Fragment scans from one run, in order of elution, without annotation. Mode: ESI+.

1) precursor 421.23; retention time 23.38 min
strong (>30%): 321.145
medium (5-30%): 146.920 202.963 221.078 403.109
weak (<5%): 322.125

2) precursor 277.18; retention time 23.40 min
strong (>30%): 221.117 259.202
medium (5-30%): 167.005 171.147 175.081 176.910 204.243 207.161 217.165 231.071 231.937 233.143 241.212 260.207

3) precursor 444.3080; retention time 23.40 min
strong (>30%): 399.125
medium (5-30%): 310.384 425.256 426.226 427.111

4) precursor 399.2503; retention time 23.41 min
strong (>30%): 198.991 299.079 300.112
medium (5-30%): 199.965 382.186
weak (<5%): 226.149 355.120

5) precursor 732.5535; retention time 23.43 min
strong (>30%): 417.457 445.216 496.381 555.103 569.645 605.244 686.593 689.330 696.375 704.836 714.228
medium (5-30%): 283.327 697.649 714.827

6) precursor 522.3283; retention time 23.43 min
strong (>30%): 398.952 460.379 477.031 479.352 484.076 503.850 504.393 505.362
medium (5-30%): 320.161 340.290 420.369 424.287 467.333 487.104

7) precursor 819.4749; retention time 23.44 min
strong (>30%): 421.105 801.118
medium (5-30%): 383.247 555.010 684.075 691.637 695.503 716.431 725.070 756.872 759.326 775.490 781.115 782.147

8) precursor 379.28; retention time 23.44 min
strong (>30%): 361.099
medium (5-30%): 263.176 332.932 343.234 362.155
weak (<5%): 276.984 319.316 347.023

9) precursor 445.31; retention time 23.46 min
strong (>30%): 400.074 427.116
medium (5-30%): 291.294 317.107 317.815 332.859 384.342 399.150 401.130 402.253 409.235 413.177 428.083 437.282

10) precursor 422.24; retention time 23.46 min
strong (>30%): 321.093
medium (5-30%): 146.856 202.882 220.995 322.200 404.187

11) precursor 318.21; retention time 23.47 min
strong (>30%): 300.164
medium (5-30%): 218.241 220.134 248.090 257.004 258.169 262.018 272.041 274.197 276.274 277.045 282.264 290.332 301.062

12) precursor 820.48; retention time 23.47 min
strong (>30%): 784.165 802.204
medium (5-30%): 422.179 427.160 561.365 569.646 579.032 666.500 704.600 734.339 767.497 776.112 784.818 802.981

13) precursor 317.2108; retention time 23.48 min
strong (>30%): 299.171
medium (5-30%): 211.101 213.095 219.191 243.258 257.142 271.196 275.169 281.240 289.225
weak (<5%): 189.100 205.138 215.160 253.281

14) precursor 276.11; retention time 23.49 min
strong (>30%): 230.117 258.152
medium (5-30%): 160.134 202.255 216.250 217.225 219.125 220.258 232.040 240.071 246.061 248.001 259.117 261.067

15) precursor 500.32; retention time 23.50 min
strong (>30%): 482.265 483.167
medium (5-30%): 267.961 341.183 354.300 385.439 399.370 440.366 441.053 456.305 458.661 463.420 464.257 490.720

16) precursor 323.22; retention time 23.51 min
strong (>30%): 305.101
medium (5-30%): 181.172 259.268 260.937 263.290 267.175 277.200 279.280 287.185 295.153 306.164
weak (<5%): 233.051 251.157 269.285

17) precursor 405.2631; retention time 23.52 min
strong (>30%): 387.092 405.258
medium (5-30%): 277.156 293.154 317.160 341.254 345.338 347.255 359.094 361.089 369.051 372.986 386.336 388.049

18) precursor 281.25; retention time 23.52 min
strong (>30%): 263.080
medium (5-30%): 175.120 221.037 222.968 235.193 236.087 237.249 238.117 245.049 246.179 249.097 253.058 264.149
weak (<5%): 240.051

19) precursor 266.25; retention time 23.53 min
strong (>30%): 231.140 248.106 249.125
medium (5-30%): 165.116 178.220 180.055 189.060 196.002 206.105 234.109 237.190 238.040 251.145 256.875

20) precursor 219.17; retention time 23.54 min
strong (>30%): 177.007 201.005 203.079
medium (5-30%): 119.082 120.998 145.052 147.049 159.121 161.004 163.064 173.045 174.966 191.099 202.065

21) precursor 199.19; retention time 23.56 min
strong (>30%): 157.197 180.966
medium (5-30%): 80.907 81.964 82.913 93.911 96.897 110.976 112.043 113.966 129.070 163.105 167.027 171.153

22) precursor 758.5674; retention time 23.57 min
strong (>30%): 299.214 558.305 567.141 670.673 676.184 714.764 722.786 723.444 726.415 740.496 741.181
medium (5-30%): 594.185 622.394 660.341

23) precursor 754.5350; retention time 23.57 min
strong (>30%): 695.487
medium (5-30%): 571.234 697.093 736.096 737.167
weak (<5%): 498.443 571.885 709.975

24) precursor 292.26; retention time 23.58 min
strong (>30%): 219.130 274.163
medium (5-30%): 246.090 275.260
weak (<5%): 191.965 236.183 247.102 248.307 251.199 263.966

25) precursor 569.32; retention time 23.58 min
strong (>30%): 533.052 551.123
medium (5-30%): 191.196 421.108 441.177 442.194 477.213 505.243 525.258 526.095 540.985 550.332 551.844 552.357

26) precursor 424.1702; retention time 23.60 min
strong (>30%): 378.278 380.216 405.361 406.234 407.096
medium (5-30%): 196.061 312.351 323.324 325.262 334.213 362.882 379.028 383.164 409.390

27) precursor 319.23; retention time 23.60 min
strong (>30%): 301.131
medium (5-30%): 136.978 219.040 243.200 244.955 259.142 263.243 273.214 274.996 277.011 283.180 291.042 302.187
weak (<5%): 255.141

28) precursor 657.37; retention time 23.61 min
strong (>30%): 499.140 529.297 530.321 613.311 621.190 639.125
medium (5-30%): 349.116 544.224 566.882 576.154 588.734 593.318 599.424 611.575

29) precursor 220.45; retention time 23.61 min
strong (>30%): 179.038 191.960 201.953 203.052 204.146
medium (5-30%): 124.026 164.213 164.941 174.088 174.982 176.077 177.002 178.126 193.177

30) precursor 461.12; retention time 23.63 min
strong (>30%): 316.228 442.285 443.091
medium (5-30%): 165.090 279.170 297.024 298.211 315.166 333.195 414.985 417.420 425.132 429.148 443.883

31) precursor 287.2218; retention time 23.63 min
strong (>30%): 269.133
medium (5-30%): 128.117 205.034 229.192 231.058 241.247 243.133 245.231 250.915 259.069 270.158
weak (<5%): 176.911 184.153 256.273

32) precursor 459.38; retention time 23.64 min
strong (>30%): 440.995
medium (5-30%): 287.245 316.916 332.369 381.986 395.303 399.265 400.367 413.005 423.392 424.315 429.232 441.525 442.228

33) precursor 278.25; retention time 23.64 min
strong (>30%): 219.165 260.079 261.078
medium (5-30%): 165.108 170.105 194.251 200.913 204.092 220.238 222.217 231.941 242.244 243.259 250.220

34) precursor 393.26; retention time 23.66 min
strong (>30%): 221.051 264.973 347.030 375.149
medium (5-30%): 218.956 237.005 250.983 289.235 376.062
weak (<5%): 191.171 231.036 249.137 293.098 348.181

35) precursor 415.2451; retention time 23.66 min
strong (>30%): 397.102
medium (5-30%): 243.133 255.310 352.126 355.129 357.332 361.292 369.141 370.303 371.115 378.934 382.831 387.051 398.299

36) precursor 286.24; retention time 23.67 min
strong (>30%): 240.198 268.211
medium (5-30%): 165.000 202.078 211.059 212.994 226.108 231.126 241.252 242.045 244.018 250.168 258.164 269.124

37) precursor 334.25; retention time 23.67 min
strong (>30%): 280.176 316.160
medium (5-30%): 263.235 288.014 298.231 302.216 317.009

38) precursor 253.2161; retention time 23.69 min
strong (>30%): 175.013 235.064
medium (5-30%): 80.964 195.088 197.053 217.169 225.103 225.930 236.119 238.208
weak (<5%): 134.970 169.078 206.838 211.070

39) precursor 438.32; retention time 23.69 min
strong (>30%): 393.169 420.373
medium (5-30%): 269.704 314.060 375.316 395.356 402.303 403.321 405.981 408.267 416.404 419.257 419.805 421.240

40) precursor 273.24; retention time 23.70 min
strong (>30%): 255.133 256.070
medium (5-30%): 191.086 192.131 199.130 204.991 213.081 214.225 227.057 228.084 231.160 232.169 237.084 245.206

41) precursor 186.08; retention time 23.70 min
strong (>30%): 168.017
medium (5-30%): 115.995 126.051 126.966 137.941 139.900 143.979 171.081
weak (<5%): 60.005

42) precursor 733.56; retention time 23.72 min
strong (>30%): 652.401 663.045 715.168
medium (5-30%): 226.975 304.913 337.368 434.363 472.188 497.418 558.366 605.552 653.266 695.311 724.212

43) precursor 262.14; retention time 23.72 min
strong (>30%): 206.052 247.160
medium (5-30%): 146.012 202.030 203.146 207.162 244.085 247.988
weak (<5%): 216.098 226.149 232.123 245.260

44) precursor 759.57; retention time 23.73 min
strong (>30%): 701.558 715.659 741.240
medium (5-30%): 432.352 587.168 631.046 640.474 652.437 675.072 678.853 716.576 724.363 727.281 742.283

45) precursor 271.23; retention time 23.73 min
strong (>30%): 252.993
medium (5-30%): 147.103 151.115 189.127 211.125 213.094 215.143 225.055 227.178 229.179 235.231 243.066 254.157 256.078

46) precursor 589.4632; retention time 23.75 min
strong (>30%): 313.239 545.221 571.226
medium (5-30%): 219.154 236.949 293.235 433.221 459.256 476.929 515.443 533.090 547.779 553.212 572.153

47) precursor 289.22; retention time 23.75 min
strong (>30%): 187.115 271.143
medium (5-30%): 185.182 201.188 229.119 243.090 245.141 245.861 247.211 253.068 257.155 261.092 272.135
weak (<5%): 218.276

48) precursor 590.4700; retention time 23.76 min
strong (>30%): 545.237 546.255 548.644 572.243 572.944
medium (5-30%): 288.804 313.287 419.370 458.104 460.409 489.159 500.173 509.058 571.521

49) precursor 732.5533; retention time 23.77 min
strong (>30%): 496.423 688.035 714.147
medium (5-30%): 257.030 337.085 465.069 478.692 499.205 593.090 605.091 642.620 651.982 667.739 674.370

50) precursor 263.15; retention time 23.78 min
strong (>30%): 203.146 206.091 207.062 245.091 247.108 248.139
medium (5-30%): 145.851 179.214 202.083 204.181 217.135 235.248 244.201
weak (<5%): 246.035

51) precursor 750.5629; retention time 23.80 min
strong (>30%): 693.206 733.096 733.748 734.506
medium (5-30%): 255.062 551.832 620.521 690.187 691.559 692.475 710.742 715.619 719.801 721.879

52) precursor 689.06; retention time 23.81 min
strong (>30%): 629.240 644.251 671.167
medium (5-30%): 385.396 445.048 561.528 607.116 611.414 625.441 642.843 653.434 657.117 661.295 670.332

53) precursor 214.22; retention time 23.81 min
strong (>30%): 87.913 102.019 129.902 172.174 172.946 196.057
medium (5-30%): 82.938 84.935 116.154 154.023 158.030 168.057 185.936 197.005

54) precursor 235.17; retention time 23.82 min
strong (>30%): 179.119 217.081
medium (5-30%): 161.012 163.005 177.102 189.036 189.975 191.023 193.123 207.184
weak (<5%): 145.027 174.917 176.015 194.022

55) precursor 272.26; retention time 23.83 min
strong (>30%): 254.053 255.230 272.257
medium (5-30%): 183.045 215.152 216.142 226.156 230.061 231.045 236.269 244.074
weak (<5%): 188.103 212.212 214.209

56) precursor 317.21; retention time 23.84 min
strong (>30%): 299.153
medium (5-30%): 229.215 244.994 257.059 261.015 271.116 271.979 274.116 275.234 281.222 285.094 287.203 289.242 300.160

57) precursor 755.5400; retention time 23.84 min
strong (>30%): 696.416
medium (5-30%): 420.218 507.258 551.996 572.438 667.103 673.460 695.658 697.969 709.004 712.486 719.096 737.030 738.468

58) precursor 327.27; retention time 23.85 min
strong (>30%): 309.092
medium (5-30%): 227.056 227.859 255.296 267.125 268.334 271.188 281.273 283.097 291.064 294.939 299.125 310.162
weak (<5%): 159.133

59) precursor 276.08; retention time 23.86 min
strong (>30%): 258.141
medium (5-30%): 190.110 215.042 216.181 230.078 230.831 231.908 234.080 240.113 244.247 245.285 248.205 257.269 259.203

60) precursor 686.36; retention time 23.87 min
strong (>30%): 556.208 574.220 667.402 668.252
medium (5-30%): 459.832 573.289 602.406 608.336 627.093 641.366 643.173 650.733 651.368 658.751

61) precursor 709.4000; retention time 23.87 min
strong (>30%): 581.286 590.991 627.808 634.053 671.393 673.035 690.898 691.485
medium (5-30%): 352.266 577.202 638.909 646.367 661.516 663.196

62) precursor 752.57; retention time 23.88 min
strong (>30%): 734.211
medium (5-30%): 553.236 589.214 590.549 602.808 624.664 632.377 677.092 685.060 693.409 698.676 709.356 717.606 735.221

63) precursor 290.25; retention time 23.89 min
strong (>30%): 121.007 135.010 175.053 177.100 272.136
medium (5-30%): 94.950 107.041 218.134 231.239 262.107 273.039
weak (<5%): 108.963 230.034 244.084

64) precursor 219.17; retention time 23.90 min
strong (>30%): 201.017 203.097
medium (5-30%): 120.861 145.062 159.137 161.160 163.067 174.967 176.111 176.966 189.121 191.205 201.871
weak (<5%): 147.124

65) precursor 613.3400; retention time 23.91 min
strong (>30%): 595.302 613.337
medium (5-30%): 348.230 389.444 436.140 484.853 485.441 486.320 511.043 551.268 569.366 584.971 594.725 596.223

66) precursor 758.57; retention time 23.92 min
strong (>30%): 401.228 630.258 643.071 678.000 714.546 722.376 740.329
medium (5-30%): 390.303 412.140 481.041 702.221 723.213 726.737 727.470

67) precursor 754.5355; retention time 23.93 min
strong (>30%): 695.385
medium (5-30%): 571.185 718.094 722.646 736.040 737.171
weak (<5%): 505.537 571.755 609.097 627.234 665.581 712.465 719.597

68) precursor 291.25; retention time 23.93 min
strong (>30%): 121.037 135.042 177.051 178.104 273.213
medium (5-30%): 94.908 122.158 136.026 175.071 176.134 203.058 245.184 255.195 274.102

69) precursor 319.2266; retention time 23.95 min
strong (>30%): 301.177
medium (5-30%): 259.240 263.029 273.048 277.127 283.060 291.202 302.204
weak (<5%): 189.061 209.212 231.123 255.230 260.964 287.102

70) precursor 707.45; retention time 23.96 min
strong (>30%): 507.390
medium (5-30%): 463.302 481.352 489.230 514.778 579.262 587.466 600.795 625.464 661.059 663.121 664.040 689.006 691.134

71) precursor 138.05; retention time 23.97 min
strong (>30%): 95.918
medium (5-30%): 68.955 81.993 110.040 120.048 121.093

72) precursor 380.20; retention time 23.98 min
strong (>30%): 280.101 362.027
medium (5-30%): 248.920 298.152 306.331 334.078 336.185 344.342 348.079 352.368 363.059
weak (<5%): 243.967 326.240 337.291

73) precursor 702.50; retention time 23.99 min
strong (>30%): 227.121 685.003 685.536
medium (5-30%): 336.167 359.256 402.913 440.935 577.306 640.417 658.413 661.406 666.080 666.890 684.150

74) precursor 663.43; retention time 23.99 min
strong (>30%): 463.229
medium (5-30%): 437.378 454.471 464.293 575.399 603.279 619.131 627.029 644.809 645.336
weak (<5%): 375.323 419.439 463.777 617.036

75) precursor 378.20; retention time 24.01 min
strong (>30%): 280.224 359.380 360.077 360.995
medium (5-30%): 315.109 332.106
weak (<5%): 283.038 295.055 317.267 319.207 322.954 345.328

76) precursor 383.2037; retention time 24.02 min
strong (>30%): 327.111
medium (5-30%): 267.053 281.102 365.095
weak (<5%): 323.344 337.175

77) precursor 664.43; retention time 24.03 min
strong (>30%): 463.212 464.363
medium (5-30%): 419.340 575.524 647.170
weak (<5%): 620.504 621.750 646.419

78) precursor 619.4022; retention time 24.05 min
strong (>30%): 419.277
medium (5-30%): 375.089 420.367 555.423 575.492 601.212 602.267
weak (<5%): 531.350

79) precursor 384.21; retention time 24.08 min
strong (>30%): 327.129 328.132
medium (5-30%): 267.111 268.043 281.142 282.146
weak (<5%): 207.019 271.039 366.191

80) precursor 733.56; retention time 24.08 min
strong (>30%): 460.408 496.998 566.311 585.161 591.198 602.703 613.067 616.553 661.081 669.400 688.415 691.344 714.789 715.456

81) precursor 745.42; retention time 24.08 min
strong (>30%): 383.169 384.208 385.200
weak (<5%): 617.022

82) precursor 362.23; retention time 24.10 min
strong (>30%): 258.994 260.010
medium (5-30%): 184.963 186.009 286.770 287.716
weak (<5%): 344.059

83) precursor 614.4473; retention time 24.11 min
strong (>30%): 227.164 597.205
weak (<5%): 271.083 358.998 435.359

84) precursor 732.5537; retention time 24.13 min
strong (>30%): 494.416 496.374 714.407
medium (5-30%): 382.089 399.351 512.473 515.184 584.218 633.391 650.516 670.217 688.176 695.754 715.172

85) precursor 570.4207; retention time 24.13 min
strong (>30%): 227.130 553.127
medium (5-30%): 552.165
weak (<5%): 359.088 443.250 526.320

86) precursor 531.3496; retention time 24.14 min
strong (>30%): 331.192
medium (5-30%): 305.134 332.119 403.473 469.190 485.366 487.274 513.176

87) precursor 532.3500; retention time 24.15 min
strong (>30%): 532.345
medium (5-30%): 331.236
weak (<5%): 305.264 332.170 489.174 514.252 515.125 523.229

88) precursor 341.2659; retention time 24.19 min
strong (>30%): 323.132 341.270
medium (5-30%): 281.062 285.111 295.233 296.225 297.257 299.244 309.037 313.233 314.194 324.051
weak (<5%): 269.331 326.053

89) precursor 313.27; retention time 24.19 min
strong (>30%): 295.094
medium (5-30%): 142.965 177.018 205.096 239.288 251.050 257.096 267.054 268.221 271.046 277.252 281.045 285.162 296.192

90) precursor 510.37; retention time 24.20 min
strong (>30%): 227.142 228.252
medium (5-30%): 279.156 363.001 383.277 384.175 439.213 451.267 453.904 465.068 466.004 474.309 492.093 493.281

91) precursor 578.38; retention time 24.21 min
strong (>30%): 196.005 383.311 560.366 561.114
medium (5-30%): 376.260 377.156 411.103 451.331 458.059 465.249 510.298 519.221 521.287 542.502

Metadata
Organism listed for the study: Coral reef sea water
Instrument: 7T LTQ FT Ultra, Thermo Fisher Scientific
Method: reverse phase LC, positive ESI, FT-ICR
Setting: near-shore hard bottom reef
Treatment: off reef seawater
Material: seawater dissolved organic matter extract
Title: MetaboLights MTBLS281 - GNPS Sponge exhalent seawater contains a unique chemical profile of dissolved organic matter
